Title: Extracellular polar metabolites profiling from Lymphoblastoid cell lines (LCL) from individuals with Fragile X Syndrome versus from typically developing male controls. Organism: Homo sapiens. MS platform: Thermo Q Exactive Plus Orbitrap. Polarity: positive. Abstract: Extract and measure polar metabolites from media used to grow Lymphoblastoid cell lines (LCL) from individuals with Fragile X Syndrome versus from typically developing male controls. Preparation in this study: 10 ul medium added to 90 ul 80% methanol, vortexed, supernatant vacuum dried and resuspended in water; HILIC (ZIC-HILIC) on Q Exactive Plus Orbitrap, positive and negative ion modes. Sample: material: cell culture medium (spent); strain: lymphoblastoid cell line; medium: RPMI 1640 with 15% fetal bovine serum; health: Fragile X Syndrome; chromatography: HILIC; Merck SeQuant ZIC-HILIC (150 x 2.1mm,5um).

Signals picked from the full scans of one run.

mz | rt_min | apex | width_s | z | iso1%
168.077 | 7.48 | 7.0e5 | 13 | 1 | 9
176.092 | 7.55 | 1.8e6 | 16 | - | -
338.050 | 7.55 | 5.1e5 | 13 | - | -
446.053 | 7.58 | 4.4e5 | 13 | - | -
212.095 | 7.67 | 1.6e7 | 36 | 1 | 8
274.092 | 7.67 | 8.7e5 | 17 | 1 | 10
111.092 | 7.70 | 2.6e6 | 46 | - | -
174.087 | 7.70 | 1.4e6 | 17 | 1 | 9
124.087 | 7.70 | 1.1e6 | 13 | - | -
176.092 | 7.72 | 2.9e6 | 10 | - | -
96.081 | 7.72 | 1.9e6 | 47 | - | -
205.068 | 7.77 | 2.8e6 | 10 | 1 | 6
247.140 | 7.79 | 6.5e6 | 13 | 1 | 10
310.113 | 7.79 | 5.3e5 | 16 | 1 | 15
263.073 | 7.82 | 1.6e6 | 11 | 1 | 9
156.991 | 7.82 | 9.2e5 | 36 | - | -
332.095 | 7.82 | 5.6e5 | 11 | 1 | 13
187.108 | 7.82 | 4.6e5 | 13 | 1 | 14
118.086 | 7.84 | 2.1e6 | 30 | - | -
110.071 | 7.84 | 6.4e5 | 6 | - | -
194.102 | 7.87 | 1.3e7 | 20 | 1 | 8
176.092 | 7.89 | 9.1e6 | 31 | 1 | 8
120.066 | 7.89 | 9.1e6 | 11 | 1 | 5
234.077 | 7.89 | 6.5e6 | 14 | 1 | 8
203.052 | 7.89 | 2.6e6 | 14 | 1 | 6
74.061 | 7.89 | 2.6e6 | 11 | 1 | 4
102.055 | 7.89 | 2.5e6 | 11 | 1 | 4
106.087 | 7.89 | 1.2e6 | 17 | 1 | 6
250.051 | 7.89 | 7.8e5 | 16 | 1 | 7
390.105 | 7.89 | 7.6e5 | 19 | - | -
244.097 | 7.89 | 6.3e5 | 13 | 1 | 11
196.064 | 7.89 | 5.8e5 | 11 | - | -
116.107 | 7.89 | 4.9e5 | 229 | - | -
139.988 | 7.89 | 4.5e5 | 20 | - | -
391.101 | 7.91 | 3.1e6 | 19 | 1 | 13
104.107 | 7.91 | 9.4e5 | 19 | - | -
114.055 | 7.94 | 1.6e6 | 7 | - | -
219.134 | 7.94 | 7.0e5 | 11 | 1 | 9
138.066 | 7.96 | 1.0e6 | 14 | - | -
74.097 | 8.01 | 1.0e7 | 40 | - | -
72.081 | 8.01 | 2.7e6 | 20 | - | -
132.087 | 8.01 | 5.7e5 | 14 | - | -
132.057 | 8.01 | 4.8e5 | 14 | - | -
104.107 | 8.03 | 4.0e6 | 6 | - | -
297.057 | 8.03 | 2.2e6 | 16 | 1 | 10
114.055 | 8.03 | 2.1e6 | 11 | 1 | 6
132.066 | 8.06 | 1.1e8 | 14 | 1 | 6
86.060 | 8.06 | 1.4e7 | 13 | 1 | 5
309.129 | 8.06 | 1.3e6 | 27 | - | -
280.092 | 8.08 | 1.0e7 | 13 | 1 | 8
114.066 | 8.08 | 7.1e6 | 10 | 1 | 4
154.059 | 8.08 | 2.6e6 | 14 | - | -
83.061 | 8.08 | 2.3e6 | 7 | - | -
263.146 | 8.08 | 8.4e5 | 11 | - | -
170.032 | 8.08 | 5.3e5 | 13 | - | -
132.077 | 8.10 | 3.8e8 | 16 | 1 | 5
258.110 | 8.10 | 3.4e7 | 13 | 1 | 8
90.055 | 8.13 | 1.9e7 | 14 | 1 | 4
133.074 | 8.13 | 4.3e6 | 14 | 1 | 5
169.058 | 8.13 | 4.1e6 | 6 | - | -
136.048 | 8.13 | 3.4e6 | 14 | 1 | 5
130.069 | 8.13 | 1.3e6 | 7 | 1 | 10
86.097 | 8.13 | 1.0e6 | 131 | - | -
296.066 | 8.13 | 8.6e5 | 16 | - | -
104.107 | 8.15 | 1.1e7 | 10 | 1 | 5
131.053 | 8.15 | 2.3e6 | 4 | - | -
331.110 | 8.15 | 7.2e5 | 16 | - | -
132.081 | 8.17 | 2.0e6 | 14 | - | -
111.055 | 8.17 | 4.8e5 | 87 | - | -
84.045 | 8.20 | 2.7e7 | 6 | - | -
129.066 | 8.20 | 2.6e7 | 14 | 1 | 5
83.061 | 8.20 | 4.5e6 | 11 | 1 | 5
147.068 | 8.20 | 7.0e5 | 14 | - | -
152.032 | 8.25 | 1.7e6 | 10 | - | -
102.055 | 8.25 | 1.4e6 | 6 | - | -
147.069 | 8.25 | 1.3e6 | 11 | - | -
130.070 | 8.27 | 1.0e6 | 6 | - | -
169.058 | 8.29 | 1.4e7 | 23 | 1 | 7
229.118 | 8.29 | 3.8e6 | 14 | 1 | 10
126.022 | 8.29 | 1.3e6 | 14 | - | -
349.064 | 8.29 | 7.0e5 | 13 | - | -
84.042 | 8.29 | 5.5e5 | 4 | - | -
125.071 | 8.29 | 4.8e5 | 216 | - | -
130.050 | 8.32 | 3.3e8 | 14 | 1 | 6
147.076 | 8.32 | 3.0e8 | 14 | 1 | 0
148.079 | 8.32 | 1.7e7 | 14 | 1 | 2
101.071 | 8.32 | 8.6e6 | 14 | 1 | 5
171.076 | 8.32 | 8.6e6 | 16 | 1 | 10
85.048 | 8.32 | 3.9e6 | 11 | 1 | 5
146.092 | 8.32 | 3.3e6 | 7 | 1 | 17
151.048 | 8.32 | 3.0e6 | 23 | - | -
148.073 | 8.32 | 2.4e6 | 14 | 1 | 5
80.050 | 8.32 | 7.4e5 | 17 | - | -
185.032 | 8.32 | 6.6e5 | 21 | - | -
84.047 | 8.32 | 6.5e5 | 11 | - | -
85.029 | 8.32 | 6.1e5 | 14 | - | -
244.022 | 8.32 | 5.5e5 | 13 | - | -
152.032 | 8.34 | 1.8e6 | 14 | - | -
131.047 | 8.34 | 1.3e6 | 10 | - | -
146.081 | 8.34 | 9.0e5 | 13 | - | -
371.046 | 8.34 | 5.3e5 | 17 | - | -
79.042 | 8.34 | 4.4e5 | 16 | - | -
130.045 | 8.36 | 2.1e6 | 14 | - | -
147.070 | 8.36 | 2.0e6 | 14 | - | -
147.084 | 8.36 | 7.8e5 | 14 | - | -
156.066 | 8.36 | 6.1e5 | 11 | - | -
128.071 | 8.36 | 5.8e5 | 20 | - | -
84.045 | 8.39 | 8.1e7 | 17 | 1 | 5
146.092 | 8.39 | 4.0e6 | 10 | 1 | 14
173.092 | 8.39 | 1.1e6 | 16 | - | -
130.043 | 8.39 | 8.1e5 | 17 | - | -
130.060 | 8.39 | 4.7e5 | 13 | - | -
286.150 | 8.41 | 4.7e5 | 13 | - | -
133.061 | 8.43 | 1.2e7 | 16 | 1 | 4
177.123 | 8.43 | 9.6e5 | 14 | - | -
116.034 | 8.43 | 7.8e5 | 14 | - | -
87.056 | 8.46 | 1.9e6 | 16 | - | -
132.102 | 8.46 | 1.0e6 | 227 | - | -
454.109 | 8.46 | 9.6e5 | 13 | 1 | 29
191.040 | 8.46 | 9.3e5 | 24 | - | -
190.118 | 8.46 | 6.0e5 | 24 | - | -
115.123 | 8.48 | 3.1e6 | 36 | - | -
155.043 | 8.53 | 1.7e6 | 11 | - | -
177.025 | 8.53 | 1.2e6 | 10 | - | -
178.058 | 8.53 | 6.4e5 | 14 | - | -
249.095 | 8.65 | 1.5e6 | 14 | 1 | 11
104.071 | 8.65 | 1.1e6 | 17 | - | -
106.050 | 8.65 | 9.4e5 | 6 | - | -
72.081 | 8.67 | 2.6e6 | 30 | - | -
111.092 | 8.67 | 2.0e6 | 79 | - | -
96.081 | 8.67 | 1.8e6 | 42 | - | -
129.066 | 8.67 | 1.6e6 | 21 | - | -
87.092 | 8.67 | 1.0e6 | 125 | - | -
85.048 | 8.67 | 9.1e5 | 7 | - | -
365.105 | 8.67 | 8.0e5 | 27 | 1 | 13
95.061 | 8.67 | 5.6e5 | 66 | - | -
227.114 | 8.70 | 1.8e7 | 11 | 1 | 10
74.097 | 8.70 | 1.1e7 | 21 | - | -
118.061 | 8.70 | 3.0e6 | 6 | - | -
192.024 | 8.70 | 1.1e6 | 17 | 1 | 9
210.087 | 8.70 | 8.4e5 | 11 | 1 | 14
242.077 | 8.72 | 4.7e6 | 11 | 1 | 9
175.071 | 8.72 | 2.6e6 | 13 | 1 | 7
148.068 | 8.72 | 4.8e5 | 10 | - | -
156.077 | 8.74 | 3.0e7 | 57 | 1 | 7
110.071 | 8.74 | 1.0e7 | 47 | 1 | 6
106.050 | 8.74 | 1.6e6 | 6 | - | -
148.054 | 8.74 | 7.0e5 | 7 | - | -
148.066 | 8.74 | 6.2e5 | 11 | - | -
84.045 | 8.77 | 2.9e7 | 11 | 1 | 5
149.064 | 8.77 | 6.3e6 | 13 | 1 | 1
131.053 | 8.77 | 3.1e6 | 13 | 1 | 10
351.033 | 8.77 | 5.8e5 | 14 | - | -
131.034 | 8.77 | 4.8e5 | 13 | - | -
373.015 | 8.77 | 4.8e5 | 14 | - | -
148.060 | 8.79 | 1.1e8 | 11 | 1 | 0
102.055 | 8.79 | 1.1e7 | 11 | 1 | 4
171.076 | 8.79 | 1.9e6 | 13 | - | -
118.061 | 8.82 | 8.0e6 | 11 | 1 | 3
76.040 | 8.82 | 4.6e5 | 13 | - | -
199.044 | 8.84 | 1.7e6 | 13 | 1 | 6
184.073 | 8.86 | 3.7e6 | 11 | 1 | 6
70.066 | 8.86 | 7.3e5 | 118 | - | -
159.076 | 8.89 | 1.2e7 | 13 | 1 | 7
176.103 | 8.89 | 9.2e6 | 14 | 1 | 7
72.081 | 8.89 | 2.4e6 | 61 | - | -
113.071 | 8.89 | 1.3e6 | 13 | 1 | 7
162.076 | 8.89 | 7.9e5 | 13 | - | -
214.059 | 8.89 | 5.7e5 | 14 | - | -
88.076 | 8.91 | 7.0e6 | 4 | - | -
198.085 | 8.91 | 4.7e6 | 14 | 1 | 8
134.045 | 8.93 | 2.0e6 | 13 | 1 | 4
164.074 | 8.93 | 9.6e5 | 13 | 1 | 11
178.009 | 8.98 | 7.0e5 | 13 | - | -
115.123 | 9.03 | 2.9e6 | 42 | - | -
96.081 | 9.08 | 1.6e6 | 25 | - | -
276.119 | 9.15 | 8.4e5 | 12 | 1 | 10
123.040 | 9.18 | 8.0e5 | 198 | 1 | 14
118.086 | 9.22 | 1.1e6 | 12 | - | -
139.123 | 9.22 | 1.1e6 | 141 | - | -
74.097 | 9.25 | 1.2e7 | 7 | - | -
87.092 | 9.25 | 9.5e5 | 28 | - | -
284.995 | 9.35 | 8.2e5 | 14 | - | -
104.107 | 9.37 | 7.3e6 | 7 | - | -
263.013 | 9.37 | 6.1e6 | 10 | 1 | 5
285.020 | 9.39 | 7.8e5 | 12 | 1 | 8
278.987 | 9.39 | 7.6e5 | 9 | - | -
151.983 | 9.39 | 5.3e5 | 12 | - | -
241.031 | 9.42 | 2.2e7 | 13 | 1 | 6
74.097 | 9.42 | 1.2e7 | 19 | - | -
74.097 | 9.47 | 1.1e7 | 9 | - | -
88.076 | 9.51 | 6.5e6 | 9 | - | -
96.081 | 9.51 | 1.5e6 | 14 | - | -
118.086 | 9.51 | 8.2e5 | 26 | - | -
305.097 | 9.54 | 1.6e6 | 10 | 1 | 13
104.107 | 9.56 | 3.7e7 | 6 | - | -
416.860 | 9.61 | 4.8e5 | 14 | - | -
148.060 | 9.63 | 1.1e6 | 20 | 1 | 6
438.842 | 9.63 | 5.8e5 | 17 | - | -
171.149 | 9.68 | 2.6e6 | 423 | - | -
461.917 | 9.68 | 4.6e5 | 16 | - | -
104.103 | 9.73 | 8.5e5 | 16 | - | -
88.076 | 9.75 | 6.9e6 | 14 | - | -
218.124 | 9.75 | 9.0e5 | 13 | 1 | 10
104.103 | 9.80 | 1.0e6 | 20 | - | -
104.104 | 9.85 | 1.7e6 | 10 | - | -
84.045 | 9.85 | 5.0e5 | 22 | - | -
131.118 | 9.85 | 4.5e5 | 24 | - | -
105.113 | 9.87 | 6.6e5 | 20 | - | -
104.104 | 9.90 | 1.9e6 | 13 | - | -
104.111 | 9.90 | 1.6e6 | 22 | - | -
104.117 | 9.92 | 4.5e5 | 14 | - | -
105.104 | 9.94 | 1.0e6 | 14 | 1 | 7
104.107 | 9.97 | 2.7e8 | 12 | 1 | 6
74.097 | 9.97 | 1.2e7 | 17 | - | -
115.123 | 9.97 | 2.4e6 | 23 | - | -
142.948 | 10.06 | 6.4e5 | 61 | - | -
88.076 | 10.14 | 6.7e6 | 13 | - | -
72.081 | 10.14 | 2.2e6 | 83 | - | -
337.171 | 10.14 | 1.7e6 | 14 | 1 | 15
74.097 | 10.16 | 1.3e7 | 10 | - | -
295.149 | 10.16 | 1.1e6 | 17 | 1 | 12
115.123 | 10.18 | 2.7e6 | 15 | - | -
96.081 | 10.18 | 1.4e6 | 14 | - | -
87.092 | 10.18 | 8.6e5 | 33 | 1 | 6
122.071 | 10.21 | 2.8e6 | 29 | 1 | 7
265.111 | 10.23 | 5.4e6 | 32 | 1 | 14
144.048 | 10.23 | 1.1e6 | 29 | 1 | 7
156.077 | 10.28 | 1.7e6 | 30 | - | -
130.050 | 10.28 | 6.0e5 | 32 | - | -
75.100 | 10.31 | 6.5e5 | 268 | - | -
96.081 | 10.33 | 1.4e6 | 20 | - | -
104.107 | 10.40 | 2.1e7 | 7 | 1 | 3
111.092 | 10.40 | 1.7e6 | 36 | - | -
112.087 | 10.40 | 4.9e5 | 38 | - | -
175.144 | 10.43 | 3.0e6 | 16 | 1 | 9
115.123 | 10.43 | 2.6e6 | 16 | - | -
74.097 | 10.45 | 1.4e7 | 13 | - | -
88.076 | 10.45 | 6.8e6 | 22 | - | -
90.092 | 10.45 | 5.2e5 | 62 | - | -
104.107 | 10.55 | 1.5e7 | 12 | - | -
90.092 | 10.55 | 5.2e5 | 16 | - | -
304.161 | 10.57 | 4.4e5 | 13 | 1 | 13
203.150 | 10.65 | 1.4e7 | 16 | 1 | 9
74.097 | 10.65 | 1.2e7 | 19 | - | -
96.081 | 10.65 | 1.3e6 | 32 | - | -
87.092 | 10.65 | 7.9e5 | 9 | - | -
70.066 | 10.65 | 5.2e5 | 68 | - | -
222.116 | 10.77 | 1.5e6 | 101 | 1 | 10
88.076 | 10.79 | 6.1e6 | 13 | - | -
90.092 | 10.82 | 4.9e5 | 13 | - | -
74.097 | 10.89 | 1.2e7 | 50 | - | -
189.090 | 10.91 | 9.1e5 | 16 | - | -
88.076 | 11.01 | 5.6e6 | 29 | - | -
111.092 | 11.06 | 1.2e6 | 9 | - | -
104.107 | 11.08 | 3.0e6 | 9 | - | -
104.107 | 11.16 | 2.6e6 | 15 | - | -
86.097 | 11.16 | 5.4e5 | 73 | - | -
189.160 | 11.37 | 4.4e6 | 16 | 1 | 10
70.066 | 11.37 | 1.8e6 | 7 | - | -
97.076 | 11.50 | 6.7e5 | 17 | 1 | 6
177.087 | 11.52 | 2.8e6 | 17 | 1 | 7
274.092 | 11.52 | 8.9e5 | 42 | - | -
657.234 | 11.52 | 4.6e5 | 45 | - | -
116.071 | 11.54 | 3.7e7 | 19 | 1 | 0
133.097 | 11.54 | 3.4e7 | 19 | 1 | 0
115.087 | 11.54 | 1.2e7 | 19 | 1 | 0
70.066 | 11.54 | 3.5e6 | 6 | 1 | 7
117.074 | 11.54 | 2.2e6 | 19 | 1 | 3
134.100 | 11.54 | 1.9e6 | 19 | 1 | 3
177.061 | 11.54 | 8.9e5 | 23 | - | -
155.079 | 11.54 | 7.8e5 | 22 | 1 | 6
70.066 | 11.59 | 3.5e6 | 20 | 1 | 7
72.081 | 11.74 | 1.2e6 | 15 | - | -
88.076 | 11.76 | 4.8e6 | 7 | - | -
104.107 | 11.81 | 1.4e6 | 64 | - | -
123.040 | 11.84 | 8.9e5 | 85 | - | -
88.076 | 11.86 | 5.2e6 | 12 | - | -
161.128 | 11.93 | 2.7e6 | 18 | 1 | 9
74.097 | 11.96 | 1.0e7 | 20 | - | -
72.081 | 12.06 | 1.4e6 | 66 | - | -
90.092 | 12.08 | 4.9e5 | 22 | - | -
87.092 | 12.10 | 5.4e5 | 29 | - | -
128.954 | 12.20 | 5.7e5 | 41 | - | -
74.097 | 12.23 | 1.1e7 | 6 | - | -
96.081 | 12.23 | 7.7e5 | 51 | - | -
87.092 | 12.23 | 5.7e5 | 18 | - | -
130.086 | 12.30 | 1.0e6 | 6 | - | -
160.076 | 12.30 | 8.8e5 | 50 | 1 | 12
84.081 | 12.42 | 3.1e6 | 6 | - | -
133.097 | 12.42 | 1.2e6 | 7 | - | -
74.097 | 12.47 | 1.1e7 | 12 | - | -
116.071 | 12.49 | 1.5e6 | 15 | - | -
234.077 | 12.49 | 4.5e5 | 51 | - | -
74.097 | 12.54 | 1.2e7 | 13 | - | -
74.097 | 12.57 | 1.1e7 | 4 | - | -
191.102 | 12.57 | 8.6e5 | 19 | 1 | 8
87.092 | 12.57 | 5.6e5 | 19 | 1 | 7
147.113 | 12.59 | 1.9e7 | 16 | 1 | 0
130.086 | 12.59 | 1.5e7 | 16 | 1 | 0
84.081 | 12.59 | 7.0e6 | 13 | 1 | 6
148.116 | 12.59 | 1.3e6 | 16 | 1 | 3
131.090 | 12.59 | 1.0e6 | 16 | 1 | 4
191.076 | 12.59 | 8.6e5 | 22 | - | -
129.102 | 12.59 | 7.9e5 | 19 | - | -
169.095 | 12.59 | 6.4e5 | 17 | - | -
88.076 | 12.62 | 5.6e6 | 44 | - | -
90.092 | 12.62 | 5.2e5 | 22 | - | -
130.097 | 12.88 | 9.9e5 | 7 | - | -
111.092 | 12.88 | 9.4e5 | 9 | - | -
90.092 | 12.91 | 5.4e5 | 20 | - | -
70.066 | 12.91 | 5.0e5 | 19 | - | -
115.123 | 13.00 | 1.5e6 | 10 | - | -
74.097 | 13.03 | 1.2e7 | 9 | - | -
88.076 | 13.03 | 5.5e6 | 6 | - | -
111.092 | 13.03 | 8.8e5 | 4 | - | -
100.112 | 13.03 | 4.6e5 | 36 | - | -
386.206 | 13.05 | 8.8e5 | 25 | 1 | 16
74.097 | 13.07 | 1.3e7 | 33 | - | -
130.097 | 13.07 | 2.3e6 | 27 | 1 | 6
116.071 | 13.07 | 2.0e6 | 14 | - | -
111.092 | 13.07 | 1.0e6 | 20 | - | -
70.066 | 13.07 | 6.2e5 | 12 | - | -
87.092 | 13.07 | 5.8e5 | 17 | - | -
139.123 | 13.07 | 5.2e5 | 25 | - | -
179.090 | 13.07 | 4.4e5 | 30 | - | -
175.119 | 13.10 | 1.6e8 | 19 | 1 | 7
88.076 | 13.10 | 6.0e6 | 12 | - | -
158.092 | 13.10 | 2.3e6 | 19 | 1 | 7
371.211 | 13.10 | 1.8e6 | 22 | - | -
349.230 | 13.10 | 1.6e6 | 19 | 1 | 14
123.040 | 13.10 | 8.3e5 | 9 | - | -
219.108 | 13.12 | 4.4e6 | 22 | 1 | 8
176.116 | 13.15 | 2.4e6 | 26 | - | -
175.111 | 13.17 | 1.2e6 | 25 | - | -
75.100 | 13.17 | 6.4e5 | 10 | - | -
197.101 | 13.20 | 2.3e6 | 32 | 1 | 7
90.092 | 13.20 | 5.5e5 | 9 | - | -
116.071 | 13.22 | 1.7e6 | 16 | - | -
219.082 | 13.24 | 7.6e5 | 36 | 1 | 8
115.123 | 13.27 | 1.7e6 | 14 | - | -
96.081 | 13.27 | 7.6e5 | 6 | - | -
87.092 | 13.27 | 5.9e5 | 22 | - | -
114.091 | 13.29 | 8.3e5 | 38 | - | -
123.040 | 13.29 | 8.2e5 | 9 | - | -
74.097 | 13.32 | 1.3e7 | 7 | - | -
112.087 | 13.34 | 1.4e6 | 9 | - | -
70.066 | 13.34 | 6.9e5 | 13 | - | -
127.098 | 13.34 | 6.1e5 | 19 | - | -
72.081 | 13.36 | 1.5e6 | 175 | - | -
74.097 | 13.39 | 1.2e7 | 6 | - | -
96.081 | 13.39 | 7.7e5 | 31 | - | -
104.107 | 13.39 | 7.2e5 | 68 | - | -
88.076 | 13.41 | 5.5e6 | 9 | - | -
111.092 | 13.44 | 9.6e5 | 29 | - | -
112.087 | 13.56 | 1.1e6 | 10 | 1 | 8
115.123 | 13.58 | 1.6e6 | 12 | - | -
74.097 | 13.61 | 1.2e7 | 22 | - | -
189.134 | 13.61 | 1.7e6 | 22 | 1 | 7
123.040 | 13.61 | 9.1e5 | 26 | - | -
130.098 | 13.61 | 6.4e5 | 13 | - | -
112.087 | 13.66 | 1.2e6 | 37 | - | -
127.098 | 13.78 | 5.6e5 | 20 | - | -
111.092 | 13.80 | 8.4e5 | 15 | - | -
114.091 | 13.80 | 8.3e5 | 7 | - | -
96.081 | 13.87 | 6.8e5 | 16 | - | -
74.097 | 13.90 | 1.3e7 | 7 | - | -
114.091 | 13.92 | 8.1e5 | 6 | - | -
74.097 | 13.97 | 1.3e7 | 9 | - | -
88.076 | 13.97 | 6.0e6 | 34 | - | -
132.102 | 13.97 | 5.4e5 | 13 | - | -
123.040 | 14.00 | 9.2e5 | 13 | 1 | 16
128.953 | 14.02 | 9.0e5 | 9 | - | -
127.098 | 14.02 | 5.0e5 | 9 | - | -
111.092 | 14.07 | 9.2e5 | 79 | - | -
128.954 | 14.14 | 8.8e5 | 15 | - | -
123.040 | 14.19 | 9.1e5 | 15 | - | -
74.097 | 14.24 | 1.2e7 | 12 | 1 | 0
74.097 | 14.41 | 1.3e7 | 10 | - | -
128.954 | 14.46 | 1.0e6 | 42 | - | -
74.097 | 14.48 | 1.3e7 | 18 | - | -
88.076 | 14.48 | 6.1e6 | 16 | - | -
123.040 | 14.48 | 9.3e5 | 40 | - | -
112.087 | 14.48 | 8.9e5 | 13 | - | -
88.076 | 14.61 | 6.0e6 | 7 | - | -
88.076 | 14.66 | 6.1e6 | 16 | - | -
74.097 | 14.75 | 1.3e7 | 19 | - | -
88.076 | 14.90 | 5.8e6 | 4 | - | -
88.076 | 14.95 | 6.3e6 | 7 | - | -
88.076 | 15.09 | 6.2e6 | 13 | - | -
128.954 | 15.17 | 1.0e6 | 25 | - | -
74.097 | 15.22 | 1.3e7 | 18 | - | -
88.076 | 15.41 | 6.2e6 | 22 | - | -
128.954 | 15.53 | 1.0e6 | 12 | - | -
114.091 | 15.53 | 9.6e5 | 98 | - | -
74.097 | 15.56 | 1.3e7 | 9 | - | -
123.040 | 15.61 | 8.8e5 | 53 | - | -
111.092 | 15.73 | 8.6e5 | 54 | - | -
88.076 | 15.75 | 6.1e6 | 10 | - | -
88.076 | 15.80 | 6.3e6 | 13 | - | -
74.097 | 15.85 | 1.3e7 | 20 | - | -
128.954 | 15.85 | 1.2e6 | 20 | - | -
74.097 | 15.90 | 1.2e7 | 4 | - | -
74.097 | 15.95 | 1.2e7 | 4 | - | -
128.954 | 16.00 | 1.3e6 | 7 | - | -
74.097 | 16.02 | 1.2e7 | 9 | - | -
88.076 | 16.05 | 6.2e6 | 16 | - | -
128.954 | 16.22 | 1.8e6 | 13 | - | -
74.097 | 16.41 | 1.3e7 | 6 | - | -
